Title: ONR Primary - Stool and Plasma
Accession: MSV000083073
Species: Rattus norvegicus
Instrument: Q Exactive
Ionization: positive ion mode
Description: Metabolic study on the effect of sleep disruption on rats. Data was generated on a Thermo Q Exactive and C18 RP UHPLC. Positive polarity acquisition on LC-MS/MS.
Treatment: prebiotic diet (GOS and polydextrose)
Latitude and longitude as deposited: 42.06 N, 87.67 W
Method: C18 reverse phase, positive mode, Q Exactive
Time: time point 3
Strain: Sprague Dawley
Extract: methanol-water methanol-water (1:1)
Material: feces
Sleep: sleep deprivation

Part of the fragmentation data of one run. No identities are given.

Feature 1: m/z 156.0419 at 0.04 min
TOP, >50% | 156.0420, 113.9639, 72.9378
HIGH, 20-50% | 131.9742, 90.9481
MID, 5-20% | 130.0626, 115.9646, 108.9586, 74.0970
LOW, <5% | 133.9749, 132.9771, 114.9662, 73.9382

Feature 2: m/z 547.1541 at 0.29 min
TOP, >50% | 311.0645, 293.0539
MID, 5-20% | 547.1542, 334.0803, 251.0434, 221.0330, 203.0225, 191.0226, 185.0120, 173.0119, 158.9963
LOW, <5% | 312.0677, 294.0577, 249.0276, 201.0070, 177.0067, 161.0121, 98.9756

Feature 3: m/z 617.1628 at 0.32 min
TOP, >50% | 311.0647, 293.0537
HIGH, 20-50% | 617.1650, 309.0496
MID, 5-20% | 455.1064, 383.0879, 291.0385, 249.0282, 239.0435, 221.0327, 219.0176, 203.0228, 201.0068, 191.0228, 189.0074, 185.0121, 173.0122, 158.9963

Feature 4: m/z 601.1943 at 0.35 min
TOP, >50% | 601.1936
HIGH, 20-50% | 295.0866
MID, 5-20% | 455.1093, 439.1397, 293.0732, 277.0768, 196.9235, 145.0359
LOW, <5% | 189.0625

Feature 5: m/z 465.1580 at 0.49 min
TOP, >50% | 465.1578
HIGH, 20-50% | 140.0681
MID, 5-20% | 257.1472, 135.3860
LOW, <5% | 82.3829, 72.5307, 65.5259

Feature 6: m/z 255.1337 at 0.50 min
TOP, >50% | 255.1322, 123.0918
HIGH, 20-50% | 209.1283, 196.0968
MID, 5-20% | 195.1133, 150.0913, 140.0820, 129.0548, 114.1030, 111.0443, 109.0288, 85.0290, 84.0814, 83.0498, 81.0341, 70.0658, 69.0342, 60.0565

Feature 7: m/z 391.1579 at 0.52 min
TOP, >50% | 391.1605
MID, 5-20% | 149.0234
LOW, <5% | 103.9631, 72.9065, 56.0300

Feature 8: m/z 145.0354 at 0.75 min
TOP, >50% | 122.0195
MID, 5-20% | 145.0351, 97.0082, 86.0970, 84.9603, 72.0815
LOW, <5% | 129.1390, 121.9664, 112.1122, 102.9705

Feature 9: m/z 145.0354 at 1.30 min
TOP, >50% | 122.0194
MID, 5-20% | 97.0079, 84.9602
LOW, <5% | 145.0353, 121.9664, 117.0703, 102.9706

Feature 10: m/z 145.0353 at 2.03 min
TOP, >50% | 122.0194
MID, 5-20% | 145.0352, 97.0079, 84.9602
LOW, <5% | 121.9662, 117.0700, 104.0088, 102.9708, 85.0289

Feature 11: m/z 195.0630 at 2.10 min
TOP, >50% | 135.0441
HIGH, 20-50% | 58.0659
MID, 5-20% | 195.0633, 136.0471, 116.9680
LOW, <5% | 135.1756, 123.9251, 78.9103

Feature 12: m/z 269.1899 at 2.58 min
TOP, >50% | 269.1902
MID, 5-20% | 251.1784, 225.9435, 209.1320, 195.1167, 169.1006, 159.1170, 157.1006, 145.1014, 95.0862, 83.9820, 81.0706, 70.0659

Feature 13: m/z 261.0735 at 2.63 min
TOP, >50% | 261.0734
HIGH, 20-50% | 256.0021
MID, 5-20% | 257.0106, 239.0001, 237.9917, 220.9892, 208.9907, 198.1362, 148.1127, 71.0795, 55.9351
LOW, <5% | 162.8883, 56.0166

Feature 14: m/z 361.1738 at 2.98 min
TOP, >50% | 148.0737
HIGH, 20-50% | 236.0893, 234.1095, 233.1265, 191.1149, 86.0972
MID, 5-20% | 218.0786, 179.1079, 150.0523, 138.1124, 136.1442

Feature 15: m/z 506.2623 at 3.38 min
TOP, >50% | 506.2602
LOW, <5% | 200.8080, 178.0847, 92.0836, 86.0971, 66.9930, 66.0338

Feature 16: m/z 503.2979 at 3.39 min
TOP, >50% | 503.2944
MID, 5-20% | 414.3076, 413.3071, 396.2976, 395.2937, 382.9683, 100.9484

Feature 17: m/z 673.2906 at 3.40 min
TOP, >50% | 344.1727
HIGH, 20-50% | 343.1646
MID, 5-20% | 673.2924, 469.2538, 345.1749, 285.1586, 205.0463
LOW, <5% | 642.7007, 381.1122, 271.1440, 226.0531, 164.9725, 126.0921, 93.9332, 83.0861

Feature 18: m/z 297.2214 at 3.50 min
TOP, >50% | 297.2199
HIGH, 20-50% | 279.2106, 223.1481, 215.1428, 85.0654
MID, 5-20% | 239.1797, 197.1325, 185.1316, 171.1171, 159.1171, 157.1013, 145.1012, 143.0853, 131.0851, 105.0701, 95.0857, 93.0701, 81.0703

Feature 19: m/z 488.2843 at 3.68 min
TOP, >50% | 196.1080
HIGH, 20-50% | 488.2914, 178.0977
MID, 5-20% | 184.1079, 110.0716
LOW, <5% | 345.1447, 197.1116, 180.1016, 168.1028

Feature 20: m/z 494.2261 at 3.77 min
TOP, >50% | 494.2256, 202.0839
MID, 5-20% | 369.1418, 325.1501, 147.0652
LOW, <5% | 313.1518, 298.7269, 203.0874, 191.0552, 190.0476, 184.0729, 146.0574, 95.0864, 86.0968, 84.0816

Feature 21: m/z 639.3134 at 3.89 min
TOP, >50% | 389.1444, 345.1551, 224.0658, 212.0658
HIGH, 20-50% | 514.2279
MID, 5-20% | 639.3161, 601.8231, 470.2398, 412.2156, 346.1570, 337.1488, 294.2731, 225.0695, 140.0677
LOW, <5% | 359.1259, 52.9563

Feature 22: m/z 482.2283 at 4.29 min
TOP, >50% | 313.1545
MID, 5-20% | 314.1579, 285.1594, 180.1019, 166.0862, 148.0757, 106.0655
LOW, <5% | 335.1605, 270.1360

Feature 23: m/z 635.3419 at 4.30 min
TOP, >50% | 331.1628
HIGH, 20-50% | 202.0839
MID, 5-20% | 332.1654, 327.1683, 206.0788, 204.0633, 148.0733
LOW, <5% | 635.3431, 203.0894, 140.0683

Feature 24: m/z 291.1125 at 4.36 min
TOP, >50% | 291.1127, 289.0970

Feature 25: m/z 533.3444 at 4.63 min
TOP, >50% | 533.3499
MID, 5-20% | 515.3338, 183.1000
LOW, <5% | 62.9651

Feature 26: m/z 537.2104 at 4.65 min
TOP, >50% | 537.2102
MID, 5-20% | 417.2607, 142.9384, 125.9361
LOW, <5% | 435.1046, 372.6627, 359.0280, 259.9587, 155.1072, 68.8841

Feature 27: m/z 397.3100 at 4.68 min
TOP, >50% | 397.3133
HIGH, 20-50% | 379.2997, 161.1326, 159.1169, 145.1010, 109.1015, 107.0858, 95.0860, 81.0706
MID, 5-20% | 187.1486, 185.1326, 157.1013, 135.1168, 133.1014, 121.1016, 119.0861, 93.0705, 69.0706

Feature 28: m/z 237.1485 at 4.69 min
TOP, >50% | 237.1472
HIGH, 20-50% | 195.1378, 181.0856, 135.0804, 95.0860
MID, 5-20% | 224.1250, 219.1378, 215.1192, 209.1534, 191.1428, 177.1273, 123.1168, 121.1016, 109.1014, 107.0858, 93.0702, 81.0705, 56.9657

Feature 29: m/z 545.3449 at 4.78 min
TOP, >50% | 545.3494
MID, 5-20% | 527.3339, 472.0917, 404.1812, 349.1072, 318.3209, 284.2510, 252.2562, 232.8531, 147.0442, 140.0679, 139.9187, 60.0822
LOW, <5% | 58.0835

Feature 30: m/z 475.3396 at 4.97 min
TOP, >50% | 475.3413
MID, 5-20% | 463.2305, 439.3220, 159.1163, 149.1336, 149.0966, 136.9298, 133.1007, 119.0854, 109.1016, 107.0860, 95.0862, 93.0706, 81.0705, 69.0705
LOW, <5% | 85.9797

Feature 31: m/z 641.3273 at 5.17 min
TOP, >50% | 337.1495, 224.0657
HIGH, 20-50% | 212.0656
MID, 5-20% | 355.1615, 349.1498, 338.1526, 315.1670
LOW, <5% | 641.3271, 514.2432, 225.0687, 202.0842, 180.1019

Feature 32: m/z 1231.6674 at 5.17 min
TOP, >50% | 349.1432
HIGH, 20-50% | 367.1539
MID, 5-20% | 510.2270, 456.2169, 385.1429, 350.1458, 331.1315, 242.0695, 224.0593
LOW, <5% | 635.3124, 372.1590, 368.1556, 361.1450, 254.0704

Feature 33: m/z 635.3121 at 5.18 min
TOP, >50% | 349.1432
HIGH, 20-50% | 367.1537, 224.0593
MID, 5-20% | 635.3145, 510.2268, 456.2182, 385.1432, 350.1457, 331.1357, 254.0701, 242.0703, 180.1018
LOW, <5% | 511.2308, 372.1598, 368.1560, 361.1431, 343.1401, 140.0679

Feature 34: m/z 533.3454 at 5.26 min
TOP, >50% | 533.3412
MID, 5-20% | 355.2447, 103.0394, 96.9401, 87.0446, 69.0707
LOW, <5% | 514.3582, 286.1961, 249.7426, 161.0956, 138.8744, 114.0047, 107.1360, 60.9435

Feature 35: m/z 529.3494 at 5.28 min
TOP, >50% | 529.3544
MID, 5-20% | 511.3365, 493.3277, 345.2402, 140.0681
LOW, <5% | 431.9444, 377.2282, 207.0981, 181.8416, 153.8545, 99.9073, 56.0671

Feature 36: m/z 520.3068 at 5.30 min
TOP, >50% | 520.3065
MID, 5-20% | 501.3528
LOW, <5% | 268.1049, 215.1639, 212.1081, 193.8790, 122.0273, 109.1011, 75.0267, 54.9527

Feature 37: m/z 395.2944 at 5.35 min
TOP, >50% | 395.2917
HIGH, 20-50% | 253.1954, 159.1168, 95.0858
MID, 5-20% | 281.2259, 213.1638, 199.1481, 197.1323, 161.1324, 157.1008, 147.1168, 145.1015, 133.1012, 121.1016, 109.1014, 107.0858, 105.0703, 81.0705

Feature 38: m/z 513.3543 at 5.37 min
TOP, >50% | 513.3594
MID, 5-20% | 467.2721, 449.2595, 431.2464, 413.2361, 361.2341, 345.2394
LOW, <5% | 429.2909, 423.3243, 141.1274, 87.8881, 71.8934

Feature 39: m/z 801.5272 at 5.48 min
TOP, >50% | 413.2648, 412.2531, 411.2502
MID, 5-20% | 414.2709
LOW, <5% | 689.1301, 647.1772, 350.7110, 195.0505, 180.9486, 175.0510, 151.1948, 150.1208, 135.8448

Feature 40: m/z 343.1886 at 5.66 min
TOP, >50% | 343.1876
MID, 5-20% | 121.1015, 95.0859
LOW, <5% | 287.1581, 137.0600, 110.1311, 98.9455

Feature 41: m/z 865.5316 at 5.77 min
TOP, >50% | 80.9484
HIGH, 20-50% | 473.2397
MID, 5-20% | 474.2449, 473.3164, 437.2613, 82.9455
LOW, <5% | 435.2491, 182.8384, 143.9058, 101.9042

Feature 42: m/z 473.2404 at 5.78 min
TOP, >50% | 80.9484
MID, 5-20% | 473.2392, 437.2633, 82.9454
LOW, <5% | 449.2567, 435.2479

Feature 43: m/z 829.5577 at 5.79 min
TOP, >50% | 437.2632
HIGH, 20-50% | 436.2521, 435.2487
MID, 5-20% | 458.1511, 438.2670, 404.3232
LOW, <5% | 536.7172, 139.1245

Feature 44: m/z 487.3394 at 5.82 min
TOP, >50% | 487.3445
MID, 5-20% | 448.7516, 442.3383, 401.9589, 254.0304, 200.1394, 149.0961, 109.1014

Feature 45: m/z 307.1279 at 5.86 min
TOP, >50% | 307.1282, 159.0392
LOW, <5% | 212.8003, 208.9440, 151.1202, 132.9382, 104.8762, 103.9514, 63.0962

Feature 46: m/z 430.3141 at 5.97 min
TOP, >50% | 430.3108, 75.0269
HIGH, 20-50% | 92.0533
MID, 5-20% | 339.2686, 321.2576, 215.1794, 165.0908, 161.1324, 159.1169, 151.0756, 149.0960, 147.1171, 135.1169, 121.1013, 109.1016, 107.0858, 95.0858, 81.0705

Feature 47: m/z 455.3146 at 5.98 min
TOP, >50% | 455.3107
HIGH, 20-50% | 149.0960, 133.1016, 95.0858, 81.0704
MID, 5-20% | 383.3296, 255.2093, 215.1782, 161.1323, 149.1324, 147.1165, 145.1009, 135.1170, 121.1012, 119.0855, 109.1016, 107.0860, 83.0858

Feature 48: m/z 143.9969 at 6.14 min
TOP, >50% | 88.0237, 84.9602, 79.0185
HIGH, 20-50% | 122.0194, 121.9664
MID, 5-20% | 134.0126, 120.9809, 120.9650, 102.9705, 70.0133, 56.9655
LOW, <5% | 116.9717, 116.0023, 103.9557, 97.0289, 97.0081, 81.0149, 62.9297

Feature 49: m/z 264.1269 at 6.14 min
TOP, >50% | 259.1213, 241.1107
MID, 5-20% | 264.1273, 56.9655
LOW, <5% | 260.1214, 242.1134, 223.1012, 218.9067, 205.1579, 81.0705

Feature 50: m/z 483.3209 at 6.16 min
TOP, >50% | 483.3223, 419.3242
MID, 5-20% | 375.2985, 354.1893, 316.9706, 248.2706, 188.9003, 103.8830, 63.0507

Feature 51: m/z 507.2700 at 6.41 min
TOP, >50% | 313.2719, 195.0029, 176.9920, 75.0269
HIGH, 20-50% | 507.2666
MID, 5-20% | 468.0848, 378.1719, 266.1657

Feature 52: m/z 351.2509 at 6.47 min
TOP, >50% | 351.2505
MID, 5-20% | 212.4598, 112.1583, 84.1799, 69.5505, 69.2919, 55.3801
LOW, <5% | 64.4740, 58.9784, 52.7454

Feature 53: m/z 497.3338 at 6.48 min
TOP, >50% | 497.3412, 433.3398
MID, 5-20% | 434.3412, 389.3134, 318.2765
LOW, <5% | 413.2961, 391.2917, 363.2994, 363.2590, 361.2810, 319.2363, 307.2355, 276.2267

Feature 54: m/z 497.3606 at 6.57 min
TOP, >50% | 497.3665
MID, 5-20% | 469.2843, 405.3503, 345.2404, 207.0959, 54.9277
LOW, <5% | 61.8930

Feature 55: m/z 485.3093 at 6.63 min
TOP, >50% | 485.3085
LOW, <5% | 433.2502, 415.9626, 325.7630, 209.2565, 123.0957, 91.8993, 80.0836

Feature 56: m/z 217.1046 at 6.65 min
TOP, >50% | 217.1045
MID, 5-20% | 157.0261, 147.1166, 135.1173, 121.1012, 119.0858, 93.0705, 80.9482, 74.9647

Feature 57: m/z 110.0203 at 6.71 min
TOP, >50% | 87.0046, 67.0549
HIGH, 20-50% | 97.0099, 88.0047, 81.0705
MID, 5-20% | 96.0097, 69.0707, 68.0583, 55.0551
LOW, <5% | 107.0862, 105.0036, 100.0248, 90.9483, 79.0548, 77.9993, 72.9378, 68.9433, 67.9355

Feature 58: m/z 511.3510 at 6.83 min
TOP, >50% | 511.3528, 447.3558
MID, 5-20% | 495.2702, 448.3627, 436.3675, 386.3444, 339.1733, 319.2579, 257.9216, 128.9684, 127.9767, 54.0351, 53.0049

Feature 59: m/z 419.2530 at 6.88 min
TOP, >50% | 419.2517
MID, 5-20% | 401.2694, 165.0546
LOW, <5% | 346.7952, 160.1582, 144.1182, 52.0411

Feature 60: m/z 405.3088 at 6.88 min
TOP, >50% | 405.3088
MID, 5-20% | 251.3830, 220.4680, 213.4104, 149.4421, 128.8053, 117.9598, 113.3872, 91.8987, 59.4862, 52.7141, 52.4259
LOW, <5% | 57.5477, 54.7746

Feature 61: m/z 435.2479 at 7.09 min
TOP, >50% | 435.2462
MID, 5-20% | 299.1963, 271.1638, 220.1484, 165.0919, 60.9461

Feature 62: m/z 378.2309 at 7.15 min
TOP, >50% | 355.2156
HIGH, 20-50% | 373.2260, 337.2037
MID, 5-20% | 378.2357, 371.0149, 250.2749, 201.0333, 167.0502, 129.0201, 73.0281
LOW, <5% | 78.0784

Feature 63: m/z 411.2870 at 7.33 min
TOP, >50% | 411.2842
MID, 5-20% | 389.1978, 370.7481, 327.2288, 259.1678, 259.1223, 256.2071, 185.9531, 151.0758, 149.0956, 107.9686, 95.0863, 87.0174, 56.0836

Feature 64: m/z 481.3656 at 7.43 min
TOP, >50% | 481.3693
MID, 5-20% | 381.2764, 329.2452
LOW, <5% | 191.1043, 175.1089, 75.9031

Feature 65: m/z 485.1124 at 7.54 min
TOP, >50% | 485.1127
MID, 5-20% | 383.4100, 355.6508, 147.9178
LOW, <5% | 317.6899, 114.0551, 79.1056

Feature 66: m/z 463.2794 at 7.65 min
TOP, >50% | 463.2795
HIGH, 20-50% | 299.1961
LOW, <5% | 262.9980, 217.8121, 213.9266, 171.2063

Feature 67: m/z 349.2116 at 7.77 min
TOP, >50% | 349.2107
MID, 5-20% | 320.7448, 256.1118, 244.7456, 183.1958, 143.8384, 93.9672, 87.9870

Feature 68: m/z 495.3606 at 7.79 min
TOP, >50% | 495.3575
MID, 5-20% | 454.3324, 453.3334, 394.7720
LOW, <5% | 233.9767, 71.9604

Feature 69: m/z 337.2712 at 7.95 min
TOP, >50% | 337.2711
MID, 5-20% | 309.1985, 261.0076, 127.0494, 83.0310, 51.9507

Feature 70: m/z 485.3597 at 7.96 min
TOP, >50% | 485.3600, 193.1199
HIGH, 20-50% | 467.3497, 368.3040
MID, 5-20% | 369.3093, 367.2966, 321.2771, 194.1237, 123.0421
LOW, <5% | 468.3557, 414.8983, 206.1388, 177.8770, 169.0042, 123.8381, 84.0988

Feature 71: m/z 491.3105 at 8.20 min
TOP, >50% | 491.3107
HIGH, 20-50% | 341.2427
MID, 5-20% | 141.0737
LOW, <5% | 210.8263, 80.0820, 52.9823

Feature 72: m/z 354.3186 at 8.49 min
TOP, >50% | 117.0733, 95.0163, 93.0370
HIGH, 20-50% | 331.3029, 313.2921, 131.0889, 79.0215, 71.0862
MID, 5-20% | 314.2948, 268.2037, 147.0838, 135.0837, 107.0532, 81.0009, 77.0059, 75.0266, 61.0112, 57.0708

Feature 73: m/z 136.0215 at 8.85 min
TOP, >50% | 136.0216
MID, 5-20% | 116.0752, 109.0760, 107.0861, 91.0548
LOW, <5% | 94.9006, 65.0812

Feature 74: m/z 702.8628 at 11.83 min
TOP, >50% | 226.9512, 158.9641, 90.9770
MID, 5-20% | 683.3600, 631.5740, 446.0813, 446.0098, 393.4541, 362.9259, 314.7408, 285.8034, 85.0709
LOW, <5% | 533.5926, 338.1397, 82.8990

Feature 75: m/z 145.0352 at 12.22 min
TOP, >50% | 122.0194
MID, 5-20% | 145.0351, 121.9663, 97.0080, 84.9602
LOW, <5% | 102.9707, 62.9298

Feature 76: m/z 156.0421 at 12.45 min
TOP, >50% | 156.0421, 131.9743, 113.9639, 72.9378
HIGH, 20-50% | 90.9482
MID, 5-20% | 130.0629, 115.9641, 114.9669, 74.0971
LOW, <5% | 133.9742, 132.9764, 132.9587, 127.9791, 108.9585, 91.9484, 73.9381
